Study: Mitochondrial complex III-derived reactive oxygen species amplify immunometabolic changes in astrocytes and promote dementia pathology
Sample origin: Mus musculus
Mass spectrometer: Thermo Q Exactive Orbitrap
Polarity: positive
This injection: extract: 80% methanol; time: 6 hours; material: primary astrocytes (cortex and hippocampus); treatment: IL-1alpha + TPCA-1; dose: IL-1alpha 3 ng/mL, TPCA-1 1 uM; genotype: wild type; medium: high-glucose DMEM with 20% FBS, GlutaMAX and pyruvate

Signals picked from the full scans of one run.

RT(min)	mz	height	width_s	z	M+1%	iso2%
10.42	658.065	6.1e5	8	-	-	-
10.42	660.062	6.0e5	20	-	-	-
10.42	555.055	5.4e5	9	-	-	-
10.42	607.057	4.9e5	16	-	-	-
10.44	282.118	6.8e6	16	1	11	-
10.44	717.059	5.2e6	24	1	8	43
10.44	709.071	4.9e6	24	1	12	-
10.44	252.107	2.6e6	15	1	10	-
10.44	130.044	1.6e6	9	-	-	-
10.44	554.056	9.0e5	22	-	-	-
10.44	551.060	6.5e5	21	-	-	-
10.44	234.097	4.9e5	16	-	-	-
10.46	711.068	9.6e6	24	1	14	-
10.46	290.134	5.7e6	13	1	12	-
10.46	167.048	3.6e6	12	1	4	-
10.46	251.036	2.4e6	9	-	-	-
10.46	342.043	1.4e6	24	-	-	-
10.46	552.058	1.1e6	20	-	-	-
10.46	393.049	1.1e6	24	-	-	-
10.46	707.074	1.1e6	24	-	-	-
10.46	721.053	8.0e5	24	-	-	-
10.46	387.035	7.0e5	7	2	40	-
10.46	773.075	4.3e5	7	-	-	-
10.48	126.022	4.7e7	11	1	2	4
10.48	147.069	6.8e6	6	-	-	-
10.48	338.049	3.6e6	25	-	-	-
10.48	178.071	2.7e6	27	-	-	-
10.48	147.084	2.6e6	14	-	-	-
10.48	147.067	2.3e6	9	-	-	-
10.48	148.082	2.1e6	13	-	-	-
10.48	336.052	1.9e6	24	-	-	-
10.48	143.048	1.4e6	11	-	-	-
10.48	177.043	1.2e6	24	-	-	-
10.48	147.065	1.1e6	13	-	-	-
10.48	179.040	1.1e6	25	-	-	-
10.48	147.087	9.6e5	9	-	-	-
10.48	523.048	4.7e5	12	-	-	-
10.48	127.021	4.5e5	8	-	-	-
10.50	130.050	4.1e8	13	1	0	1
10.50	131.053	2.3e7	13	1	12	-
10.50	84.044	1.4e7	11	1	4	-
10.50	101.071	9.6e6	6	1	6	-
10.50	148.073	8.4e6	13	1	4	-
10.50	147.070	7.4e6	13	-	-	-
10.50	147.071	7.2e6	9	-	-	-
10.50	147.086	1.6e6	12	-	-	-
10.50	287.043	5.9e5	22	-	-	-
10.52	395.047	5.4e5	21	-	-	-
10.54	147.076	1.2e9	13	1	6	1
10.54	171.076	3.6e7	13	1	8	1
10.54	90.055	6.7e6	15	-	-	-
10.54	130.055	3.2e6	13	-	-	-
10.54	130.046	1.8e6	9	-	-	-
10.54	148.004	1.2e6	25	-	-	-
10.54	391.052	1.1e6	21	-	-	-
10.54	225.053	8.8e5	8	-	-	-
10.54	129.066	7.9e5	13	-	-	-
10.54	274.091	7.2e5	20	-	-	-
10.54	130.042	6.9e5	13	-	-	-
10.54	293.145	5.4e5	6	-	-	-
10.54	389.055	5.0e5	24	-	-	-
10.56	101.071	9.8e6	5	1	6	-
10.56	169.058	2.6e6	9	-	-	-
10.56	310.112	2.2e6	19	-	-	-
10.56	553.058	1.0e6	21	-	-	-
10.56	323.180	7.4e5	22	-	-	-
10.58	104.070	2.4e6	9	-	-	-
10.62	170.057	1.6e6	13	-	-	-
10.62	133.060	6.1e5	4	-	-	-
10.62	292.102	6.1e5	16	-	-	-
10.62	169.985	5.0e5	15	-	-	-
10.64	101.071	5.0e6	7	-	-	-
10.66	318.129	2.3e6	27	1	15	-
10.66	76.039	7.2e5	5	-	-	-
10.70	130.046	6.3e5	11	-	-	-
10.74	76.039	6.7e6	5	-	-	-
10.78	133.060	5.9e6	11	1	4	-
10.80	332.561	5.1e6	12	2	26	-
10.80	163.071	3.3e6	11	-	-	-
10.80	147.071	1.3e6	8	-	-	-
10.80	266.123	7.1e5	18	1	11	-
10.80	686.097	6.9e5	11	1	24	-
10.82	76.039	2.7e7	6	1	3	1
10.82	664.115	6.2e6	12	1	25	6
10.82	123.055	2.6e6	14	1	9	-
10.82	146.045	4.6e5	11	-	-	-
10.84	120.065	8.4e6	26	-	-	-
10.84	227.113	8.3e6	12	1	11	-
10.84	117.066	3.0e6	8	1	5	11
10.84	284.079	1.3e6	13	-	-	-
10.86	216.063	2.5e7	12	1	5	-
10.86	118.061	9.1e6	13	1	4	-
10.86	83.060	3.3e6	19	-	-	-
10.86	198.052	1.1e6	12	-	-	-
10.86	254.018	7.6e5	11	1	5	-
10.86	239.138	4.3e5	18	-	-	-
10.87	309.128	7.2e7	12	1	12	2
10.87	238.044	6.8e6	11	1	6	1
10.87	291.118	1.6e6	12	1	13	-
10.87	413.102	4.9e5	11	1	17	-
10.91	431.118	1.5e6	9	1	14	-
10.91	150.076	9.5e5	11	-	-	-
10.91	260.026	8.8e5	13	-	-	-
10.91	453.100	7.7e5	8	-	-	-
10.91	343.074	4.8e5	9	1	14	-
10.93	156.076	3.8e7	15	1	7	-
10.93	212.095	1.0e7	17	1	7	4
10.93	331.110	7.7e6	9	1	12	2
10.93	272.079	5.2e6	12	1	8	11
10.93	258.110	4.1e6	15	1	10	-
10.93	83.060	3.6e6	5	-	-	-
10.93	88.039	3.4e6	7	-	-	-
10.93	107.053	3.1e6	11	-	-	-
10.93	162.076	2.6e6	11	1	5	29
10.93	90.055	2.0e6	9	-	-	-
10.93	104.070	1.9e6	13	-	-	-
10.93	123.055	1.8e6	5	-	-	-
10.93	132.076	1.6e6	15	-	-	-
10.93	347.084	1.2e6	9	1	12	7
10.93	110.071	9.7e5	15	1	13	-
10.93	150.013	7.7e5	11	-	-	-
10.93	116.070	7.6e5	15	-	-	-
10.93	175.119	6.5e5	13	-	-	-
10.93	104.107	5.9e5	26	-	-	-
10.93	760.583	5.1e5	55	-	-	-
10.93	144.065	5.0e5	22	-	-	-
10.93	157.074	4.3e5	14	-	-	-
10.95	106.050	9.0e7	6	1	0	1
10.95	118.086	8.7e6	420	1	6	-
10.95	294.061	1.7e6	8	1	11	-
10.95	169.058	1.5e6	12	1	5	-
10.95	378.115	1.5e6	12	1	12	-
10.95	365.104	1.4e6	11	1	14	-
10.95	152.047	9.1e5	302	-	-	-
10.95	298.096	6.2e5	11	1	14	-
10.95	194.084	6.2e5	17	1	14	-
10.95	400.097	5.1e5	9	-	-	-
10.95	233.061	4.8e5	9	-	-	-
10.97	399.143	2.2e7	11	1	17	4
10.97	176.103	1.7e7	9	1	7	-
10.97	159.076	5.7e6	9	1	7	-
10.97	198.084	2.2e6	7	1	6	-
10.97	238.092	1.3e6	13	1	10	-
10.97	89.107	8.6e5	9	-	-	-
10.97	164.092	5.8e5	8	-	-	-
10.97	214.058	5.4e5	7	-	-	-
10.99	123.055	1.5e6	18	-	-	-
10.99	260.073	1.2e6	8	1	10	-
10.99	250.093	5.5e5	12	-	-	-
11.01	262.050	2.1e7	7	1	3	3
11.01	399.129	9.3e5	8	-	-	-
11.01	263.049	6.2e5	7	-	-	-
11.01	421.110	4.4e5	7	-	-	-
11.03	222.029	5.2e5	8	-	-	-
11.05	206.055	2.9e6	17	1	6	-
11.05	98.071	8.8e5	152	-	-	-
11.05	348.069	7.1e5	13	1	13	-
11.07	395.160	7.3e5	14	1	18	-
11.09	389.120	1.1e6	10	1	14	-
11.09	286.590	7.8e5	7	2	28	-
11.09	582.209	7.8e5	10	1	28	-
11.11	427.105	3.2e6	11	1	14	-
11.11	378.124	6.7e5	7	2	46	-
11.13	367.138	9.7e7	9	1	11	2
11.13	185.070	1.3e6	11	-	-	-
11.13	550.204	1.2e6	8	1	16	-
11.13	242.126	5.7e5	12	-	-	-
11.15	184.073	4.0e8	18	1	6	1
11.17	83.060	3.5e6	17	-	-	-
11.17	268.102	1.3e6	18	1	11	-
11.17	124.999	9.1e5	17	-	-	-
11.21	513.139	1.7e6	14	1	19	-
11.21	339.107	1.5e6	9	1	9	-
11.21	156.042	8.4e5	13	-	-	-
11.21	428.178	8.3e5	11	1	19	-
11.23	491.156	5.5e6	12	1	18	4
11.25	83.060	3.5e6	15	-	-	-
11.25	81.045	8.6e5	295	-	-	-
11.27	245.113	1.8e6	11	1	11	-
11.27	233.058	4.6e5	15	-	-	-
11.29	308.090	1.1e8	15	1	10	4
11.29	179.048	9.9e5	18	-	-	-
11.29	250.047	8.6e5	14	1	10	-
11.29	561.196	6.5e5	14	1	35	-
11.31	615.174	3.0e6	11	1	24	10
11.31	276.118	1.4e6	17	1	11	-
11.31	637.157	8.3e5	11	1	27	9
11.33	102.055	1.4e6	5	-	-	-
11.37	306.129	8.7e6	12	1	12	2
11.37	330.072	6.1e6	18	1	11	4
11.37	175.071	6.8e5	13	-	-	-
11.39	120.065	1.6e6	84	-	-	-
11.39	328.111	8.7e5	12	1	12	-
11.39	346.046	8.6e5	17	1	10	13
11.41	148.052	4.7e5	11	-	-	-
11.43	249.107	1.1e7	12	1	10	1
11.43	102.055	3.8e6	6	1	4	-
11.43	595.157	9.2e5	14	-	-	-
11.43	323.180	7.7e5	15	1	14	-
11.45	156.076	9.0e6	50	-	-	-
11.45	84.044	2.4e6	13	1	4	-
11.47	148.060	1.8e8	12	1	0	1
11.47	130.050	2.5e7	13	1	5	1
11.47	149.063	1.1e7	12	1	2	1
11.47	171.076	2.9e6	14	1	7	-
11.49	435.127	1.9e6	11	1	13	5
11.49	231.097	1.1e6	14	1	11	-
11.49	90.055	7.9e5	8	-	-	-
11.49	282.118	5.9e5	13	-	-	-
11.49	310.112	5.9e5	9	1	11	-
11.49	145.069	5.7e5	6	-	-	-
11.51	270.063	7.6e5	13	-	-	-
11.51	162.068	7.3e5	6	-	-	-
11.51	126.022	7.0e5	15	-	-	-
11.53	288.074	1.2e7	13	1	9	4
11.55	116.070	4.4e6	7	1	5	-
11.55	162.081	7.4e5	11	-	-	-
11.57	449.142	1.7e6	10	1	16	4
11.57	310.056	1.6e6	16	1	10	5
11.57	324.128	5.9e5	8	-	-	-
11.59	162.076	1.3e8	13	1	7	1
11.59	144.065	1.7e7	12	1	6	1
11.59	185.092	9.0e5	13	1	9	-
11.59	163.073	5.3e5	12	-	-	-
11.61	98.060	7.6e5	13	-	-	-
11.63	123.055	1.2e6	298	-	-	-
11.63	184.058	7.2e5	13	-	-	-
11.63	90.055	7.1e5	10	-	-	-
11.65	162.084	6.1e5	12	-	-	-
11.69	258.109	5.1e6	12	1	8	1
11.71	134.045	9.2e6	13	1	5	1
11.71	88.039	6.3e5	12	-	-	-
11.73	276.118	1.3e6	19	1	10	-
11.81	160.075	5.7e5	43	1	11	-
11.83	205.082	8.5e6	12	1	7	1
11.83	275.052	1.7e6	12	1	8	2
11.83	157.080	6.4e5	50	-	-	-
11.85	199.043	1.1e6	12	1	5	-
11.85	89.107	6.5e5	45	-	-	-
11.89	164.055	7.9e6	12	1	5	1
11.91	310.112	3.4e6	12	1	11	2
11.91	292.102	6.2e5	11	1	12	-
11.93	276.155	7.5e5	12	1	11	-
11.93	203.052	6.1e5	11	1	7	-
11.93	234.077	5.8e5	18	1	11	-
11.95	142.026	9.9e6	13	1	2	1
11.95	277.139	4.1e6	10	1	12	1
11.95	83.060	2.9e6	18	-	-	-
11.95	219.133	2.0e6	12	1	9	-
11.95	104.070	1.7e6	45	-	-	-
11.95	283.045	1.7e6	8	-	-	-
11.95	164.008	6.4e5	12	-	-	-
11.95	247.140	4.9e5	26	1	12	-
11.97	242.077	5.5e6	12	1	10	-
11.97	173.021	1.6e6	11	1	4	-
11.97	295.149	8.1e5	35	1	13	-
11.97	268.102	5.0e5	15	1	13	-
11.97	171.112	5.0e5	73	-	-	-
12.01	292.113	1.5e6	11	1	12	3
12.03	235.092	2.5e6	12	1	9	-
12.03	260.196	8.7e5	17	1	12	-
12.03	119.089	4.7e5	363	-	-	-
12.05	83.060	2.9e6	52	-	-	-
12.05	353.061	1.4e6	10	1	7	-
12.05	220.081	4.6e5	17	-	-	-
12.07	223.074	1.7e6	13	1	7	-
12.09	470.143	2.9e6	15	1	18	3
12.09	234.025	8.8e5	12	1	5	-
12.09	634.113	4.3e5	6	1	15	-
12.11	212.043	2.9e7	11	1	5	1
12.11	132.077	2.8e6	12	1	4	-
12.11	423.078	2.4e6	9	1	8	2
12.11	104.107	7.6e5	13	-	-	-
12.11	114.066	6.3e5	22	-	-	-
12.11	234.097	5.9e5	12	1	7	-
12.17	615.153	1.0e6	12	1	26	6
12.19	337.171	9.2e6	10	1	13	2
12.19	309.165	2.8e6	10	1	13	-
12.19	324.128	2.4e6	10	1	14	2
12.19	324.058	6.9e5	17	1	10	-
12.21	206.077	9.9e5	90	-	-	-
12.23	608.087	4.5e6	11	1	20	5
12.23	625.114	1.0e6	11	1	24	6
12.23	630.070	6.3e5	9	1	16	8
12.25	293.097	4.3e5	13	-	-	-
12.28	249.053	1.9e6	7	1	9	4
12.30	204.086	3.5e7	8	1	9	1
12.30	186.076	1.1e7	8	1	8	1
12.30	138.055	5.1e6	8	1	7	-
12.30	428.036	3.3e6	21	1	12	-
12.30	168.065	1.8e6	8	1	10	-
12.30	706.064	4.7e5	8	1	21	-
12.32	144.065	2.3e6	11	1	7	-
12.32	126.055	1.1e6	48	1	7	-
12.32	335.073	5.2e5	10	1	9	-
12.32	292.102	5.1e5	7	1	13	-
12.32	274.091	4.8e5	8	1	13	-
12.34	144.982	7.6e5	55	1	6	46
12.34	243.074	7.6e5	12	1	8	-
12.35	357.933	1.4e6	19	1	14	12
12.37	140.010	3.6e6	18	1	2	-
12.37	98.984	2.4e6	18	-	-	-
12.37	414.883	2.3e6	21	1	13	11
12.37	196.961	1.3e6	17	-	-	-
12.37	116.011	7.7e5	18	-	-	-
12.37	300.983	5.4e5	23	1	14	13
12.41	192.032	2.9e7	14	1	7	4
12.41	146.027	4.8e6	14	1	6	4
12.41	416.859	4.3e6	30	1	5	2
12.41	400.900	1.0e6	28	-	-	-
12.50	336.893	1.3e6	35	-	-	-
12.52	433.886	1.6e6	33	-	-	-
12.64	243.026	9.0e5	18	1	4	-
12.74	291.129	4.3e6	12	1	11	1
12.76	324.128	1.1e6	12	1	13	2
12.78	243.074	6.3e5	20	1	7	-
12.80	438.841	1.2e6	44	1	5	2
13.01	186.016	1.1e6	12	1	4	-
13.03	310.113	2.5e6	15	1	12	2
13.07	203.150	1.5e6	26	1	9	-
13.13	725.924	1.1e6	22	1	25	19
13.19	83.060	2.7e6	18	-	-	-
13.21	508.002	1.7e7	16	1	12	3
13.21	570.998	6.0e6	15	1	27	16
13.21	529.970	4.7e6	15	1	23	16
13.21	627.948	1.6e6	17	1	25	16
13.21	546.998	7.8e5	13	1	23	16
13.23	165.051	2.4e6	273	1	5	14
13.23	206.077	1.4e6	33	1	5	16
13.23	525.029	5.4e5	16	-	-	-
13.25	212.095	5.3e6	30	1	7	4
13.25	136.062	2.4e6	27	1	6	-
13.27	584.088	3.2e6	15	1	17	5
13.31	405.009	2.6e6	16	1	11	3
13.31	422.035	1.9e6	20	1	11	3
13.31	147.076	1.8e6	52	-	-	-
13.48	277.102	5.8e5	14	1	11	-
13.69	404.025	4.7e5	15	1	10	-
13.73	248.076	2.2e6	29	1	10	1
13.76	189.159	3.1e6	18	1	10	-
13.76	635.140	8.6e5	16	1	25	9
13.78	613.158	7.4e6	14	1	25	10
13.78	83.060	2.3e6	22	-	-	-
13.78	104.070	1.3e6	212	-	-	-
13.78	307.083	5.1e5	14	2	21	-
13.88	187.000	7.5e5	14	1	3	-
14.16	142.948	4.5e5	26	-	-	-
14.18	355.018	8.7e5	13	1	8	3
14.44	502.001	2.5e6	16	1	11	4
14.44	484.975	1.6e6	15	1	11	3
14.44	547.971	9.4e5	16	1	24	15
14.44	523.971	5.5e5	16	1	18	13
14.46	83.060	1.9e6	28	-	-	-
14.57	116.070	1.1e6	33	-	-	-
14.68	483.991	2.0e6	17	1	11	3
14.68	133.097	1.9e6	31	1	6	1
14.68	505.960	4.7e5	17	-	-	-
14.74	251.160	7.5e5	26	-	-	-
14.85	215.016	7.8e5	14	1	7	-
14.85	316.051	6.0e5	17	1	18	14
15.04	161.128	9.3e6	23	1	8	-
15.06	144.102	1.3e6	22	1	8	-
15.21	246.181	2.5e6	23	1	12	1
15.34	466.112	2.8e6	14	1	18	3
15.41	523.997	1.3e6	18	1	11	3
15.68	147.106	4.4e5	10	-	-	-
15.75	358.200	6.0e5	16	1	16	6
15.77	147.112	8.2e7	20	1	7	-
15.77	130.086	1.8e7	20	1	6	-
15.77	129.102	1.0e6	20	-	-	-
15.77	84.081	8.5e5	21	1	6	-
15.77	598.067	6.7e5	16	1	17	5
15.79	148.110	6.3e5	19	1	6	-
15.83	169.094	1.2e6	32	-	-	-
15.85	320.217	9.3e5	40	1	14	-
16.15	83.060	1.9e6	110	-	-	-
16.17	163.133	3.8e6	654	-	-	-
16.19	158.092	7.4e5	10	-	-	-
16.19	175.111	5.9e5	22	-	-	-
16.19	130.097	4.4e5	29	-	-	-
16.23	175.119	1.0e8	30	1	7	-
16.25	176.116	1.4e6	29	-	-	-
16.29	197.100	1.2e6	27	1	7	-
16.29	175.125	5.5e5	25	-	-	-
16.32	158.092	7.2e5	15	1	7	-
16.32	295.077	4.4e5	27	-	-	-
16.36	186.034	6.1e5	159	-	-	-
16.38	175.112	4.5e5	9	-	-	-
16.40	81.045	4.6e5	76	-	-	-
16.42	114.091	1.1e6	341	-	-	-
16.49	123.055	1.1e6	80	-	-	-
16.66	189.134	1.2e6	27	1	8	-
16.75	83.060	1.3e6	6	-	-	-
16.88	322.076	2.8e6	14	1	12	2
16.88	344.058	1.8e6	14	1	12	2
17.38	114.091	9.3e5	46	-	-	-
17.47	142.948	6.3e5	77	-	-	-
17.54	126.055	5.2e5	12	-	-	-
